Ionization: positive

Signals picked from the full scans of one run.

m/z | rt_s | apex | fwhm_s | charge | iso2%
184.985 | 726 | 3.4e1 | 8 | - | -
100.011 | 726 | 1.5e1 | 10 | - | -
110.018 | 728 | 3.2e1 | 7 | - | -
393.316 | 728 | 3.3e1 | 12 | - | -
100.509 | 730 | 3.8e1 | 10 | - | -
620.423 | 730 | 2.1e1 | 2 | - | -
438.376 | 730 | 2.5e1 | 4 | - | -
394.346 | 731 | 5.3e1 | 7 | - | -
574.764 | 731 | 2.2e1 | 2 | - | -
518.310 | 731 | 7.0e1 | 5 | - | -
349.291 | 731 | 5.0e1 | 10 | - | -
262.141 | 731 | 4.9e1 | 4 | - | -
297.140 | 731 | 4.5e1 | 3 | - | -
619.269 | 731 | 3.5e1 | 4 | - | -
297.647 | 731 | 1.8e1 | 5 | - | -
653.213 | 731 | 1.8e1 | 3 | 1 | -
128.948 | 731 | 1.6e1 | 5 | - | -
580.294 | 732 | 8.7e1 | 4 | - | -
598.282 | 732 | 4.9e1 | 4 | - | -
524.784 | 732 | 3.7e1 | 2 | - | -
276.627 | 732 | 3.1e1 | 5 | - | -
992.657 | 732 | 1.6e1 | 4 | - | -
371.277 | 733 | 4.2e1 | 4 | - | -
296.139 | 733 | 2.7e1 | 5 | - | -
537.320 | 733 | 2.6e1 | 3 | - | -
350.322 | 733 | 3.5e1 | 2 | - | -
113.014 | 733 | 2.1e1 | 8 | - | -
128.953 | 733 | 1.6e1 | 5 | - | -
546.379 | 734 | 1.6e1 | 4 | - | -
433.226 | 735 | 6.9e1 | 3 | - | -
493.301 | 735 | 3.7e1 | 4 | - | -
182.966 | 735 | 2.7e1 | 9 | - | -
415.224 | 736 | 7.0e1 | 3 | - | -
139.987 | 736 | 5.1e1 | 7 | - | -
427.304 | 736 | 2.1e1 | 4 | - | -
289.639 | 736 | 1.7e1 | 3 | - | -
412.217 | 736 | 2.1e1 | 6 | - | -
449.281 | 736 | 2.0e1 | 5 | - | -
100.510 | 737 | 3.7e1 | 5 | - | -
277.212 | 737 | 5.4e1 | 4 | - | -
113.966 | 737 | 3.6e1 | 11 | - | -
184.986 | 737 | 3.5e1 | 12 | - | -
128.949 | 737 | 1.9e1 | 5 | - | -
525.365 | 737 | 1.6e1 | 4 | - | -
295.228 | 738 | 2.8e1 | 4 | - | -
140.995 | 739 | 2.5e1 | 3 | - | -
158.961 | 739 | 4.5e1 | 12 | - | -
113.964 | 742 | 3.2e1 | 17 | - | -
115.964 | 742 | 2.7e1 | 25 | - | -
143.961 | 742 | 3.5e1 | 16 | - | -
110.018 | 743 | 3.6e1 | 41 | - | -
112.517 | 743 | 2.3e1 | 19 | - | -
113.015 | 744 | 2.5e1 | 16 | - | -
703.381 | 744 | 2.0e1 | 6 | - | -
380.329 | 744 | 1.5e1 | 4 | - | -
703.396 | 745 | 1.8e1 | 5 | - | -
489.256 | 745 | 2.8e1 | 4 | - | -
471.246 | 745 | 1.7e1 | 3 | 1 | -
507.263 | 746 | 3.4e1 | 4 | - | -
140.994 | 746 | 2.2e1 | 6 | - | -
241.876 | 746 | 1.6e1 | 3 | - | -
139.989 | 748 | 5.2e1 | 15 | - | -
556.434 | 749 | 2.9e1 | 13 | - | -
182.964 | 749 | 2.5e1 | 8 | - | -
468.378 | 750 | 1.5e1 | 3 | - | -
158.961 | 750 | 3.5e1 | 5 | - | -
355.279 | 751 | 3.0e1 | 5 | - | -
433.227 | 751 | 2.6e1 | 5 | - | -
145.955 | 751 | 2.5e1 | 2 | - | -
561.387 | 751 | 2.3e1 | 6 | - | -
539.323 | 751 | 2.7e1 | 2 | - | -
517.380 | 752 | 2.7e1 | 5 | - | -
128.947 | 752 | 1.9e1 | 4 | - | -
184.982 | 752 | 3.4e1 | 8 | - | -
412.204 | 752 | 2.8e1 | 3 | 1 | -
512.404 | 754 | 4.6e1 | 7 | - | -
113.014 | 755 | 2.3e1 | 11 | - | -
158.005 | 755 | 2.0e1 | 6 | - | -
223.993 | 755 | 1.5e1 | 7 | - | -
140.998 | 757 | 2.4e1 | 5 | - | -
112.515 | 757 | 2.2e1 | 6 | - | -
149.021 | 757 | 7.5e1 | 4 | - | -
512.413 | 758 | 6.0e1 | 6 | - | -
149.025 | 758 | 5.1e1 | 6 | - | -
517.365 | 758 | 2.7e1 | 10 | - | -
128.946 | 758 | 1.5e1 | 5 | - | -
158.961 | 760 | 3.6e1 | 8 | - | -
241.881 | 760 | 2.6e1 | 5 | - | -
143.960 | 761 | 3.9e1 | 13 | - | -
165.983 | 761 | 1.7e1 | 4 | - | -
473.341 | 762 | 4.6e1 | 8 | - | -
113.963 | 762 | 3.3e1 | 8 | - | -
451.363 | 762 | 2.9e1 | 3 | - | -
113.017 | 762 | 2.1e1 | 6 | - | -
112.518 | 763 | 2.1e1 | 9 | - | -
438.365 | 763 | 1.6e1 | 6 | - | -
100.009 | 763 | 1.6e1 | 7 | - | -
468.388 | 763 | 4.6e1 | 7 | - | -
522.348 | 763 | 1.5e1 | 3 | - | -
580.311 | 764 | 4.1e1 | 2 | - | -
547.309 | 764 | 2.2e1 | 4 | - | -
473.347 | 765 | 4.1e1 | 6 | - | -
438.372 | 765 | 1.9e1 | 5 | - | -
545.369 | 765 | 3.2e1 | 4 | - | -
423.312 | 765 | 2.0e1 | 5 | - | -
165.987 | 765 | 1.7e1 | 7 | - | -
408.365 | 766 | 2.3e1 | 4 | - | -
139.988 | 766 | 6.4e1 | 48 | - | -
622.358 | 767 | 6.9e1 | 4 | - | -
429.314 | 767 | 6.9e1 | 9 | - | -
143.955 | 767 | 3.1e1 | 4 | - | -
424.354 | 767 | 2.8e1 | 7 | - | -
117.960 | 767 | 1.6e1 | 15 | - | -
812.436 | 768 | 3.1e1 | 5 | - | -
100.011 | 768 | 1.6e1 | 10 | - | -
115.962 | 768 | 2.8e1 | 7 | - | -
128.950 | 768 | 1.8e1 | 9 | - | -
452.394 | 769 | 3.1e1 | 4 | - | -
113.964 | 769 | 2.6e1 | 9 | - | -
143.960 | 769 | 3.6e1 | 7 | - | -
113.015 | 769 | 2.7e1 | 13 | - | -
101.069 | 770 | 1.7e1 | 9 | - | -
407.333 | 771 | 2.7e1 | 12 | - | -
452.382 | 771 | 2.7e1 | 7 | - | -
429.311 | 771 | 6.2e1 | 6 | - | -
385.284 | 772 | 3.9e1 | 8 | - | -
223.988 | 772 | 1.9e1 | 10 | - | -
489.251 | 773 | 8.3e1 | 5 | - | -
335.252 | 773 | 7.1e1 | 5 | 1 | -
141.959 | 773 | 3.7e1 | 3 | - | -
336.269 | 773 | 2.7e1 | 5 | - | -
115.961 | 773 | 2.3e1 | 4 | - | -
471.244 | 774 | 4.9e1 | 8 | - | -
140.992 | 774 | 3.0e1 | 4 | - | -
223.984 | 774 | 1.7e1 | 6 | - | -
363.308 | 774 | 3.8e1 | 5 | - | -
548.373 | 774 | 2.5e1 | 5 | - | -
490.250 | 774 | 2.4e1 | 5 | - | -
100.508 | 775 | 4.7e1 | 53 | - | -
468.387 | 775 | 2.5e1 | 4 | - | -
112.516 | 775 | 2.5e1 | 12 | - | -
512.404 | 775 | 2.3e1 | 7 | - | -
562.191 | 775 | 2.3e1 | 8 | - | -
531.259 | 776 | 8.3e1 | 6 | - | -
184.982 | 776 | 3.4e1 | 8 | - | -
510.289 | 776 | 5.4e1 | 4 | - | -
143.957 | 776 | 3.6e1 | 3 | - | -
140.999 | 776 | 2.5e1 | 4 | - | -
1017.550 | 777 | 3.3e1 | 3 | - | -
302.972 | 777 | 2.6e1 | 4 | - | -
565.204 | 777 | 7.2e1 | 5 | - | -
483.122 | 777 | 1.7e1 | 4 | - | -
473.264 | 778 | 6.5e1 | 4 | - | -
565.192 | 778 | 6.0e1 | 7 | 1 | -
473.146 | 778 | 2.9e1 | 2 | - | -
141.982 | 778 | 2.7e1 | 3 | - | -
302.977 | 778 | 2.1e1 | 4 | - | -
563.200 | 778 | 3.4e1 | 3 | - | -
110.018 | 779 | 2.8e1 | 26 | - | -
468.375 | 779 | 3.1e1 | 7 | - | -
580.315 | 780 | 8.1e1 | 2 | 1 | -
139.986 | 780 | 4.9e1 | 7 | - | -
503.269 | 780 | 4.3e1 | 4 | - | -
140.995 | 780 | 3.3e1 | 6 | - | -
165.990 | 780 | 1.6e1 | 5 | - | -
742.465 | 780 | 4.9e1 | 4 | 1 | -
334.313 | 780 | 3.7e1 | 4 | - | -
113.965 | 780 | 2.3e1 | 6 | - | -
812.456 | 781 | 5.0e1 | 6 | 1 | -
742.455 | 781 | 4.9e1 | 3 | 1 | -
720.843 | 781 | 1.9e1 | 3 | - | -
271.185 | 781 | 3.6e1 | 3 | - | -
749.391 | 781 | 3.5e1 | 4 | - | -
813.435 | 781 | 2.3e1 | 5 | - | -
113.963 | 781 | 2.3e1 | 9 | - | -
977.440 | 781 | 2.1e1 | 3 | - | -
902.958 | 782 | 6.3e1 | 3 | - | -
900.969 | 782 | 3.2e1 | 3 | - | -
876.502 | 782 | 2.8e1 | 4 | - | -
273.082 | 782 | 2.5e1 | 4 | - | -
771.494 | 782 | 2.4e1 | 4 | - | -
271.081 | 782 | 7.8e1 | 3 | - | -
303.685 | 782 | 6.2e1 | 4 | - | -
464.215 | 782 | 5.7e1 | 5 | - | -
975.445 | 782 | 2.6e1 | 3 | - | -
911.452 | 782 | 2.4e1 | 3 | - | -
856.481 | 782 | 1.9e1 | 3 | - | -
968.425 | 782 | 1.9e1 | 3 | - | -
622.358 | 783 | 8.1e1 | 4 | - | -
141.957 | 783 | 3.1e1 | 8 | - | -
364.337 | 783 | 2.1e1 | 3 | - | -
385.289 | 785 | 2.4e1 | 4 | - | -
223.991 | 785 | 1.8e1 | 10 | - | -
678.463 | 785 | 1.6e1 | 5 | - | -
112.517 | 785 | 2.9e1 | 23 | - | -
243.884 | 785 | 2.4e1 | 7 | - | -
184.985 | 786 | 4.6e1 | 35 | - | -
145.955 | 786 | 2.4e1 | 8 | - | -
182.968 | 787 | 3.2e1 | 5 | - | -
748.414 | 787 | 2.8e1 | 3 | - | -
